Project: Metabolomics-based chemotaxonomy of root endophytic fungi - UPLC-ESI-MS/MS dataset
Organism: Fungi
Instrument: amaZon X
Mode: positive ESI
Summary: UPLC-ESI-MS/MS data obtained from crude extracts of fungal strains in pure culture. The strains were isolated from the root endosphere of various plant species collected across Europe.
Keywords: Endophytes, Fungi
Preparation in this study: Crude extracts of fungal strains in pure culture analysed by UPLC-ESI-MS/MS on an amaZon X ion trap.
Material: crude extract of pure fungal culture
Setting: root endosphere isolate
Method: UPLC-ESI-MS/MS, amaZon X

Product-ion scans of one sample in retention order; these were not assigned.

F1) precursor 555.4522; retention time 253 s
230.102 ... 14; 244.178 ... 11; 244.986 ... 19; 249.834 ... 13; 292.053 ... 18; 317.101 ... 12; 361.147 ... 13; 379.240 ... 11; 405.208 ... 17; 424.084 ... 18; 449.162 ... 19; 467.197 ... 41; 491.130 ... 39; 511.195 ... 100; 512.189 ... 32; 519.248 ... 12; 521.654 ... 12; 532.263 ... 14; 532.648 ... 34; 537.159 ... 43; 538.211 ... 11; 539.140 ... 24

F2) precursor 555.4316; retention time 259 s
244.112 ... 39; 245.113 ... 42; 310.033 ... 52; 321.053 ... 28; 323.334 ... 29; 323.991 ... 29; 394.275 ... 27; 416.147 ... 38; 449.197 ... 46; 489.117 ... 39; 491.232 ... 76; 492.201 ... 34; 493.099 ... 32; 497.210 ... 33; 510.053 ... 34; 511.151 ... 100; 512.171 ... 70; 515.241 ... 33; 519.950 ... 29; 520.772 ... 31; 529.897 ... 31; 539.094 ... 96

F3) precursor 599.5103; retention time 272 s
333.022 ... 39; 336.242 ... 36; 362.428 ... 60; 387.104 ... 42; 391.115 ... 33; 399.928 ... 44; 458.172 ... 36; 463.206 ... 71; 501.130 ... 31; 535.461 ... 36; 537.280 ... 35; 554.143 ... 40; 555.169 ... 100; 557.110 ... 35; 562.050 ... 45; 562.803 ... 33; 563.926 ... 41; 571.216 ... 49; 577.585 ... 33; 579.994 ... 92; 583.302 ... 40; 584.553 ... 45

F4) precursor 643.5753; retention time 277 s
321.070 ... 18; 427.703 ... 34; 433.116 ... 16; 447.189 ... 100; 448.335 ... 17; 472.154 ... 35; 493.022 ... 16; 511.171 ... 29; 513.899 ... 15; 524.022 ... 20; 525.120 ... 24; 555.422 ... 28; 579.921 ... 18; 581.210 ... 24; 582.108 ... 19; 605.857 ... 22; 608.254 ... 20; 608.966 ... 23; 623.912 ... 23; 625.077 ... 86; 627.264 ... 37; 634.678 ... 18

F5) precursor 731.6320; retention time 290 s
217.209 ... 15; 226.095 ... 14; 244.100 ... 100; 337.042 ... 16; 340.170 ... 17; 428.334 ... 15; 459.099 ... 14; 488.232 ... 51; 599.262 ... 21; 613.045 ... 15; 640.206 ... 17; 687.312 ... 36; 688.424 ... 14; 703.991 ... 18; 708.834 ... 14; 711.893 ... 14; 713.103 ... 16; 713.451 ... 27; 713.808 ... 15; 714.360 ... 15; 716.268 ... 19; 720.995 ... 18

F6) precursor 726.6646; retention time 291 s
514.223 ... 11; 590.337 ... 3; 594.992 ... 7; 667.022 ... 3; 680.128 ... 4; 681.325 ... 5; 690.878 ... 3; 693.649 ... 4; 707.209 ... 6; 708.097 ... 3; 708.937 ... 7; 709.283 ... 100; 710.351 ... 24

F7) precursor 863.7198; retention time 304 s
404.805 ... 63; 589.897 ... 39; 650.617 ... 35; 687.320 ... 52; 712.085 ... 41; 713.929 ... 41; 757.210 ... 35; 765.055 ... 40; 780.220 ... 35; 783.458 ... 43; 799.242 ... 100; 801.310 ... 41; 808.306 ... 63; 817.354 ... 39; 824.002 ... 58; 826.091 ... 86; 843.899 ... 45; 844.222 ... 45; 845.302 ... 66; 846.172 ... 42; 847.267 ... 46; 863.728 ... 51

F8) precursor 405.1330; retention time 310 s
247.175 ... 15; 248.151 ... 3; 263.128 ... 9; 265.129 ... 4; 349.064 ... 8; 385.204 ... 7; 387.188 ... 100; 388.160 ... 29

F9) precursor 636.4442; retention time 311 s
233.185 ... 19; 245.147 ... 11; 261.036 ... 44; 376.137 ... 100; 377.180 ... 13; 442.273 ... 16; 488.166 ... 10; 493.255 ... 15; 503.169 ... 13; 521.181 ... 38; 546.305 ... 13; 576.187 ... 10; 581.054 ... 11; 586.053 ... 12; 591.108 ... 10; 597.648 ... 11; 602.142 ... 11; 614.085 ... 16; 617.224 ... 11; 618.153 ... 28; 619.246 ... 15; 621.162 ... 26

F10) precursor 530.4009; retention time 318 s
217.040 ... 5; 229.129 ... 100; 230.093 ... 11; 245.124 ... 4; 302.090 ... 24; 303.074 ... 6; 371.146 ... 5; 376.182 ... 38; 377.185 ... 7; 399.147 ... 5; 496.080 ... 4; 511.140 ... 3; 512.193 ... 13; 513.156 ... 8

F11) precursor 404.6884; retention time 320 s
199.084 ... 4; 245.131 ... 8; 247.032 ... 19; 249.152 ... 13; 251.053 ... 5; 263.045 ... 16; 265.046 ... 8; 266.042 ... 4; 271.042 ... 4; 291.104 ... 4; 344.790 ... 4; 348.984 ... 5; 357.116 ... 21; 363.036 ... 5; 367.064 ... 11; 369.141 ... 8; 375.180 ... 4; 385.116 ... 76; 386.122 ... 11; 387.173 ... 100; 388.095 ... 33; 403.147 ... 4

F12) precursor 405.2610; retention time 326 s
247.137 ... 100; 248.121 ... 9; 251.148 ... 7; 265.146 ... 23; 266.104 ... 4; 359.190 ... 9; 387.188 ... 31; 388.165 ... 5

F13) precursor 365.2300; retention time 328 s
123.076 ... 4; 187.089 ... 7; 189.118 ... 7; 205.091 ... 3; 293.161 ... 7; 311.176 ... 18; 312.124 ... 3; 329.170 ... 69; 330.176 ... 15; 345.164 ... 3; 347.180 ... 100; 348.199 ... 15

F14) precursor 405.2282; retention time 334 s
245.156 ... 5; 247.160 ... 100; 248.107 ... 14; 265.157 ... 10; 266.101 ... 3; 359.138 ... 5; 385.109 ... 12; 386.139 ... 3; 387.177 ... 50; 388.199 ... 10; 389.173 ... 5

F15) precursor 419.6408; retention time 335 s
324.026 ... 5; 362.098 ... 24; 363.062 ... 100; 364.064 ... 14; 365.044 ... 3; 401.183 ... 4; 403.269 ... 4

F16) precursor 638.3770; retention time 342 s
478.077 ... 5; 479.006 ... 3; 504.056 ... 9; 505.080 ... 5; 521.924 ... 4; 523.067 ... 6; 540.019 ... 11; 541.020 ... 8; 558.021 ... 16; 558.953 ... 7; 584.999 ... 5; 601.989 ... 19; 602.988 ... 13; 619.060 ... 4; 619.980 ... 100; 620.982 ... 25; 621.953 ... 6

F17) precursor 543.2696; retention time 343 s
463.040 ... 42; 464.111 ... 17; 481.081 ... 9; 482.053 ... 3; 490.106 ... 4; 507.017 ... 4; 507.995 ... 7; 525.014 ... 100; 526.022 ... 31; 527.048 ... 8

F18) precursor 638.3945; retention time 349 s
385.194 ... 6; 403.231 ... 7; 478.059 ... 14; 503.152 ... 6; 503.990 ... 6; 509.084 ... 7; 523.045 ... 7; 540.060 ... 12; 543.042 ... 8; 558.006 ... 34; 559.056 ... 11; 565.113 ... 6; 585.068 ... 6; 592.121 ... 8; 592.453 ... 7; 602.008 ... 28; 602.958 ... 15; 619.113 ... 13; 619.982 ... 100; 621.131 ... 63; 621.414 ... 10; 622.213 ... 18

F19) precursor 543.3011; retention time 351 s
261.042 ... 7; 305.069 ... 16; 411.085 ... 7; 444.133 ... 7; 445.119 ... 7; 450.081 ... 6; 463.008 ... 21; 464.059 ... 12; 465.100 ... 6; 469.063 ... 6; 481.174 ... 9; 484.103 ... 6; 498.053 ... 5; 499.111 ... 6; 506.009 ... 5; 507.001 ... 16; 508.889 ... 5; 524.109 ... 9; 525.060 ... 100; 526.031 ... 36; 527.120 ... 19; 535.897 ... 5

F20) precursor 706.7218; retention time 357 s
380.354 ... 8; 398.321 ... 39; 399.281 ... 11; 560.344 ... 100; 561.337 ... 32; 562.259 ... 5

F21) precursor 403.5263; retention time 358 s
177.015 ... 3; 193.108 ... 7; 233.048 ... 4; 245.144 ... 13; 246.132 ... 4; 247.075 ... 6; 249.121 ... 100; 250.093 ... 13; 263.123 ... 41; 343.069 ... 5; 345.123 ... 8; 349.129 ... 3; 357.128 ... 55; 358.143 ... 12; 359.257 ... 5; 375.092 ... 4; 377.126 ... 4; 385.097 ... 46; 386.149 ... 14; 387.092 ... 18; 387.266 ... 4

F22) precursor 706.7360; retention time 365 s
373.038 ... 4; 398.329 ... 37; 399.399 ... 11; 419.117 ... 3; 547.151 ... 4; 552.998 ... 4; 554.803 ... 3; 560.344 ... 100; 561.387 ... 32; 562.474 ... 7; 574.892 ... 4; 659.151 ... 4; 661.052 ... 3; 669.032 ... 5; 670.099 ... 3; 673.223 ... 3; 676.093 ... 4; 687.110 ... 19; 688.317 ... 17; 688.967 ... 4; 689.325 ... 3; 690.165 ... 5

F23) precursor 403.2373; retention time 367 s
177.037 ... 4; 227.107 ... 37; 245.132 ... 17; 263.143 ... 100; 264.139 ... 13; 345.148 ... 4; 357.129 ... 10; 367.154 ... 38; 368.180 ... 6; 383.169 ... 28; 384.226 ... 8; 385.153 ... 58; 386.148 ... 12

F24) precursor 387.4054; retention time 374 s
162.981 ... 3; 229.118 ... 51; 230.106 ... 8; 247.098 ... 11; 369.148 ... 100; 370.147 ... 26; 371.171 ... 3

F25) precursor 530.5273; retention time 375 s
311.140 ... 4; 329.175 ... 19; 330.131 ... 8; 345.115 ... 4; 375.153 ... 8; 385.326 ... 4; 391.154 ... 5; 394.082 ... 6; 403.057 ... 4; 403.216 ... 4; 415.240 ... 7; 432.061 ... 3; 459.160 ... 4; 471.182 ... 5; 493.933 ... 4; 494.233 ... 12; 495.269 ... 4; 499.102 ... 3; 511.118 ... 14; 512.199 ... 100; 513.185 ... 28; 514.171 ... 7

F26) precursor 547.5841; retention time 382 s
232.963 ... 8; 234.920 ... 6; 292.980 ... 7; 300.019 ... 5; 302.009 ... 3; 359.980 ... 19; 360.988 ... 4; 362.011 ... 10; 420.040 ... 100; 420.986 ... 14; 421.985 ... 45; 460.050 ... 9; 462.054 ... 5; 529.142 ... 6; 531.163 ... 4

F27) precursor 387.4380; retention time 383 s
163.014 ... 8; 229.121 ... 35; 230.175 ... 7; 245.143 ... 4; 247.160 ... 46; 248.138 ... 7; 303.100 ... 19; 341.163 ... 3; 351.141 ... 3; 367.135 ... 7; 369.150 ... 100; 370.154 ... 25; 371.152 ... 6

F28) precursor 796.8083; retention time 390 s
539.054 ... 78; 540.022 ... 5; 622.400 ... 100; 622.735 ... 44; 622.936 ... 9; 623.142 ... 5; 623.572 ... 5

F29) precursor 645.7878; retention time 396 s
487.175 ... 13; 488.212 ... 5; 505.181 ... 100; 506.161 ... 46; 507.151 ... 24; 583.060 ... 9; 583.333 ... 11; 583.671 ... 5; 627.141 ... 34; 628.095 ... 13; 629.139 ... 11

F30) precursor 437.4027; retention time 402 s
211.046 ... 7; 380.102 ... 6; 401.169 ... 100; 402.155 ... 25; 403.101 ... 3; 409.177 ... 11; 419.164 ... 17; 420.235 ... 3

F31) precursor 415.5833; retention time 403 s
199.133 ... 9; 210.147 ... 3; 217.060 ... 5; 238.119 ... 10; 302.114 ... 100; 303.113 ... 19; 312.129 ... 59; 313.114 ... 11; 330.150 ... 10; 358.162 ... 4

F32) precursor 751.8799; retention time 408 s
369.113 ... 3; 387.197 ... 10; 697.283 ... 5; 698.332 ... 4; 699.338 ... 4; 715.343 ... 66; 716.328 ... 48; 717.361 ... 22; 733.352 ... 100; 734.307 ... 48; 735.299 ... 18

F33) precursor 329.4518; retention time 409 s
141.088 ... 6; 145.092 ... 12; 147.090 ... 10; 157.114 ... 7; 183.044 ... 5; 185.131 ... 7; 187.136 ... 18; 189.117 ... 16; 221.106 ... 9; 237.108 ... 6; 247.110 ... 11; 251.117 ... 13; 255.043 ... 5; 265.122 ... 8; 269.097 ... 7; 273.133 ... 11; 275.173 ... 12; 283.183 ... 8; 293.144 ... 55; 294.128 ... 7; 311.159 ... 100; 312.120 ... 21

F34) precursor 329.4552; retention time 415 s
105.118 ... 7; 133.105 ... 9; 145.117 ... 15; 147.128 ... 19; 187.130 ... 29; 189.138 ... 14; 201.125 ... 9; 211.198 ... 6; 215.103 ... 6; 237.087 ... 8; 247.136 ... 10; 251.142 ... 16; 255.201 ... 8; 256.063 ... 7; 265.197 ... 11; 269.098 ... 7; 273.108 ... 20; 283.139 ... 10; 293.144 ... 54; 294.119 ... 9; 311.139 ... 100; 312.190 ... 22

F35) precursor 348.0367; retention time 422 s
123.063 ... 3; 147.165 ... 3; 157.075 ... 3; 185.102 ... 7; 189.130 ... 5; 199.141 ... 4; 203.122 ... 10; 221.104 ... 35; 223.125 ... 4; 233.111 ... 3; 251.143 ... 14; 293.185 ... 4; 295.124 ... 7; 311.189 ... 13; 313.212 ... 7; 329.174 ... 100; 330.198 ... 24; 331.167 ... 25

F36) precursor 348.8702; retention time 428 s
185.046 ... 10; 187.170 ... 5; 189.147 ... 4; 199.130 ... 3; 203.111 ... 10; 205.109 ... 3; 211.129 ... 4; 221.091 ... 28; 233.087 ... 6; 251.124 ... 11; 271.162 ... 3; 284.145 ... 3; 289.082 ... 12; 293.202 ... 5; 295.171 ... 4; 311.172 ... 15; 313.196 ... 11; 327.092 ... 3; 329.175 ... 100; 330.154 ... 20; 331.180 ... 22

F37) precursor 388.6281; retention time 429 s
162.992 ... 18; 164.008 ... 7; 165.024 ... 4; 226.987 ... 6; 228.074 ... 17; 229.105 ... 100; 230.127 ... 14; 231.145 ... 53; 232.147 ... 7; 245.803 ... 4; 247.094 ... 23; 248.960 ... 6; 250.103 ... 3; 326.209 ... 3; 341.168 ... 4; 342.178 ... 3; 368.147 ... 6; 369.149 ... 65; 370.092 ... 23; 371.138 ... 39; 372.113 ... 6

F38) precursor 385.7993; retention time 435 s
163.023 ... 37; 227.125 ... 100; 228.105 ... 11; 229.124 ... 78; 245.128 ... 10; 247.140 ... 13; 329.131 ... 4; 339.187 ... 7; 349.162 ... 5; 351.212 ... 3; 357.060 ... 3; 366.242 ... 4; 367.154 ... 73; 368.167 ... 20; 369.166 ... 31; 375.145 ... 7

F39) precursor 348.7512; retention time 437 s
123.109 ... 4; 185.112 ... 8; 187.155 ... 3; 189.190 ... 5; 197.193 ... 3; 203.106 ... 12; 205.176 ... 4; 213.124 ... 4; 221.130 ... 43; 223.119 ... 4; 233.143 ... 4; 251.142 ... 11; 293.118 ... 4; 295.181 ... 9; 311.153 ... 18; 312.208 ... 5; 313.215 ... 26; 328.150 ... 4; 329.191 ... 100; 330.189 ... 18; 331.173 ... 87

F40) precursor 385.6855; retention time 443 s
162.994 ... 22; 227.087 ... 40; 228.120 ... 3; 229.148 ... 14; 321.122 ... 8; 339.192 ... 8; 349.160 ... 4; 367.137 ... 100; 368.150 ... 20; 369.147 ... 17

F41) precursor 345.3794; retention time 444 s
123.069 ... 5; 145.135 ... 13; 147.182 ... 10; 159.082 ... 4; 185.068 ... 6; 187.123 ... 7; 203.042 ... 5; 205.119 ... 7; 235.140 ... 4; 251.004 ... 5; 263.188 ... 3; 269.058 ... 6; 281.158 ... 14; 282.125 ... 4; 287.119 ... 36; 288.142 ... 5; 291.164 ... 15; 299.145 ... 14; 309.149 ... 44; 310.164 ... 5; 327.160 ... 100; 328.165 ... 14

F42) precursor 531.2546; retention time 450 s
217.001 ... 17; 245.001 ... 7; 259.029 ... 100; 259.994 ... 12; 273.027 ... 40; 285.074 ... 5; 445.049 ... 14; 446.061 ... 3; 466.979 ... 7; 469.060 ... 5; 485.014 ... 7; 513.012 ... 8

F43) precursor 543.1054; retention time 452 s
175.044 ... 15; 202.980 ... 24; 245.012 ... 100; 246.023 ... 9; 296.983 ... 28; 297.987 ... 7; 299.016 ... 75; 299.989 ... 10; 483.103 ... 3; 497.975 ... 4; 507.043 ... 3; 515.008 ... 36; 516.008 ... 13; 522.991 ... 3; 525.001 ... 25; 525.974 ... 8

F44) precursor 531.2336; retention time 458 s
217.007 ... 13; 245.000 ... 6; 259.003 ... 100; 259.999 ... 14; 272.989 ... 33; 413.139 ... 7; 414.126 ... 6; 431.109 ... 59; 432.138 ... 21; 433.111 ... 6; 445.035 ... 13; 446.024 ... 7; 466.998 ... 6; 469.020 ... 6; 485.062 ... 10; 486.022 ... 7; 511.202 ... 8; 512.138 ... 9; 513.114 ... 46; 513.808 ... 6; 514.117 ... 12; 515.122 ... 11

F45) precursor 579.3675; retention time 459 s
219.004 ... 39; 258.957 ... 22; 287.037 ... 9; 293.012 ... 20; 311.003 ... 11; 326.918 ... 13; 354.022 ... 10; 354.967 ... 18; 453.037 ... 16; 455.066 ... 9; 469.001 ... 10; 471.132 ... 11; 496.988 ... 100; 498.050 ... 23; 499.057 ... 33; 500.023 ... 9; 514.998 ... 26; 524.934 ... 12; 542.952 ... 34; 544.032 ... 14; 561.074 ... 23; 562.147 ... 12

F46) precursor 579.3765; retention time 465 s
191.008 ... 22; 218.994 ... 49; 258.953 ... 39; 292.958 ... 49; 354.957 ... 58; 478.131 ... 28; 479.165 ... 32; 497.066 ... 100; 498.005 ... 23; 498.823 ... 38; 499.079 ... 25; 500.080 ... 35; 515.122 ... 55; 516.011 ... 25; 525.042 ... 51; 533.017 ... 66; 543.040 ... 87; 560.128 ... 92; 561.012 ... 81; 561.231 ... 50; 562.206 ... 39; 563.138 ... 52

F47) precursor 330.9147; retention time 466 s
147.086 ... 4; 165.139 ... 4; 185.138 ... 3; 187.127 ... 10; 189.161 ... 12; 191.148 ... 11; 203.153 ... 4; 221.128 ... 6; 223.151 ... 4; 225.092 ... 4; 253.131 ... 3; 273.053 ... 4; 277.181 ... 4; 293.148 ... 10; 295.171 ... 35; 296.181 ... 7; 311.187 ... 20; 312.183 ... 3; 313.162 ... 100; 314.181 ... 14

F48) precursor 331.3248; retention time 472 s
189.142 ... 8; 191.134 ... 11; 221.032 ... 4; 253.165 ... 6; 277.157 ... 8; 295.150 ... 32; 296.148 ... 7; 313.167 ... 100; 314.151 ... 21

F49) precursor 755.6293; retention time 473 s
353.175 ... 6; 387.022 ... 7; 388.207 ... 10; 389.190 ... 48; 390.168 ... 16; 529.140 ... 7; 624.227 ... 4; 683.373 ... 14; 684.300 ... 21; 699.304 ... 7; 700.189 ... 4; 701.429 ... 25; 702.230 ... 17; 716.361 ... 4; 718.273 ... 21; 719.368 ... 80; 720.332 ... 27; 735.273 ... 11; 736.364 ... 24; 737.375 ... 100; 738.386 ... 73; 739.248 ... 6

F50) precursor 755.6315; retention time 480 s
264.954 ... 11; 305.025 ... 12; 306.954 ... 15; 309.036 ... 21; 323.036 ... 19; 338.114 ... 12; 389.085 ... 13; 405.102 ... 41; 406.112 ... 62; 407.102 ... 100; 408.116 ... 55; 409.125 ... 56; 481.233 ... 12; 715.368 ... 47; 716.382 ... 54; 717.338 ... 89; 718.385 ... 21; 734.342 ... 17; 735.302 ... 57; 736.313 ... 40; 736.967 ... 12; 737.275 ... 29

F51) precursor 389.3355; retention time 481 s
147.132 ... 14; 188.207 ... 9; 189.126 ... 9; 229.059 ... 10; 247.117 ... 25; 250.053 ... 7; 280.963 ... 8; 286.033 ... 15; 286.990 ... 7; 293.204 ... 8; 303.116 ... 8; 311.101 ... 22; 329.141 ... 100; 330.178 ... 27; 353.204 ... 19; 358.683 ... 15; 369.208 ... 49; 370.157 ... 21; 371.135 ... 22; 371.985 ... 13; 372.197 ... 15; 380.117 ... 19

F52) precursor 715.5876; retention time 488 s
229.148 ... 4; 351.162 ... 5; 369.158 ... 100; 370.194 ... 20; 403.074 ... 6; 509.165 ... 15; 510.172 ... 7; 541.708 ... 4; 696.225 ... 9; 697.228 ... 22; 698.301 ... 7; 699.390 ... 4

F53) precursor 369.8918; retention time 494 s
163.022 ... 32; 192.178 ... 4; 229.109 ... 100; 230.114 ... 20; 231.145 ... 80; 264.106 ... 5

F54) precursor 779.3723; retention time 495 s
413.100 ... 3; 415.165 ... 3; 429.097 ... 3; 431.081 ... 8; 433.117 ... 4; 519.049 ... 7; 607.148 ... 3; 609.295 ... 3; 715.329 ... 9; 716.329 ... 5; 717.385 ... 12; 731.286 ... 12; 732.233 ... 7; 733.334 ... 59; 734.354 ... 12; 743.348 ... 4; 759.317 ... 44; 760.302 ... 19; 761.325 ... 100; 762.327 ... 39

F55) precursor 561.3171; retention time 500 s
245.017 ... 6; 273.050 ... 10; 453.061 ... 4; 471.091 ... 12; 475.108 ... 6; 481.046 ... 30; 482.056 ... 9; 483.039 ... 5; 487.075 ... 8; 497.030 ... 44; 498.074 ... 15; 499.052 ... 49; 500.036 ... 11; 501.048 ... 6; 515.035 ... 19; 516.025 ... 4; 517.035 ... 6; 525.010 ... 33; 525.994 ... 9; 543.008 ... 100; 543.999 ... 28; 545.044 ... 7

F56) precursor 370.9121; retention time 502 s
163.003 ... 12; 164.034 ... 4; 228.090 ... 3; 229.121 ... 100; 230.092 ... 11; 231.118 ... 24; 232.148 ... 4; 259.026 ... 26; 353.091 ... 5; 354.045 ... 5

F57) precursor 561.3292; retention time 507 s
272.980 ... 14; 289.009 ... 5; 312.977 ... 5; 453.055 ... 5; 471.075 ... 12; 481.044 ... 38; 482.037 ... 12; 483.065 ... 6; 487.051 ... 10; 497.035 ... 42; 498.034 ... 13; 499.009 ... 49; 500.059 ... 19; 515.012 ... 27; 516.029 ... 5; 517.088 ... 9; 525.012 ... 29; 526.051 ... 15; 542.003 ... 10; 543.005 ... 100; 544.019 ... 24; 544.964 ... 12

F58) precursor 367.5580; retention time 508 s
145.991 ... 8; 162.989 ... 67; 213.022 ... 8; 227.057 ... 100; 228.090 ... 16; 229.073 ... 12; 266.961 ... 6; 282.273 ... 9; 294.147 ... 5; 330.212 ... 15; 331.320 ... 12; 340.803 ... 5; 343.274 ... 6; 348.053 ... 5; 349.930 ... 7; 350.152 ... 33; 357.123 ... 23; 357.803 ... 7; 358.142 ... 11; 359.152 ... 21; 359.990 ... 6; 364.241 ... 8

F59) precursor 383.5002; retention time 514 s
176.992 ... 23; 229.118 ... 100; 230.153 ... 15

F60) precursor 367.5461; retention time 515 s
162.948 ... 24; 164.066 ... 16; 179.081 ... 12; 185.041 ... 12; 213.170 ... 16; 227.131 ... 100; 229.048 ... 24; 232.173 ... 17; 237.124 ... 13; 249.226 ... 29; 260.053 ... 14; 268.077 ... 29; 307.147 ... 14; 312.179 ... 15; 316.053 ... 19; 321.072 ... 12; 330.114 ... 16; 331.186 ... 21; 339.130 ... 32; 348.138 ... 43; 349.034 ... 22; 349.266 ... 13

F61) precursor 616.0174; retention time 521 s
201.124 ... 10; 284.992 ... 63; 285.992 ... 9; 327.172 ... 8; 357.980 ... 8; 376.022 ... 15; 393.079 ... 8; 419.171 ... 43; 421.033 ... 19; 453.101 ... 43; 459.161 ... 7; 479.086 ... 29; 480.099 ... 7; 515.048 ... 6; 533.088 ... 9; 559.134 ... 7; 579.148 ... 27; 580.142 ... 9; 596.159 ... 16; 597.144 ... 100; 598.042 ... 78; 599.049 ... 30

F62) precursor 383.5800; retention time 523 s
109.067 ... 5; 151.034 ... 7; 176.983 ... 92; 178.085 ... 7; 195.003 ... 17; 227.085 ... 6; 229.107 ... 100; 230.086 ... 7; 231.086 ... 49; 235.240 ... 6; 244.991 ... 4; 270.991 ... 8; 283.058 ... 6; 297.177 ... 5; 332.963 ... 7; 336.088 ... 5; 364.133 ... 13; 365.186 ... 33; 366.109 ... 7; 367.227 ... 8; 373.178 ... 10; 375.198 ... 8

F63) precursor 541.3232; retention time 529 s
359.208 ... 6; 368.170 ... 5; 450.049 ... 4; 450.912 ... 4; 470.123 ... 5; 485.019 ... 20; 486.024 ... 10; 497.961 ... 5; 499.002 ... 100; 500.019 ... 27; 500.996 ... 4; 505.168 ... 4; 512.997 ... 88; 513.999 ... 26; 514.987 ... 5; 522.151 ... 7; 523.113 ... 11; 524.277 ... 7; 525.085 ... 6; 525.933 ... 12; 526.945 ... 6; 533.232 ... 14
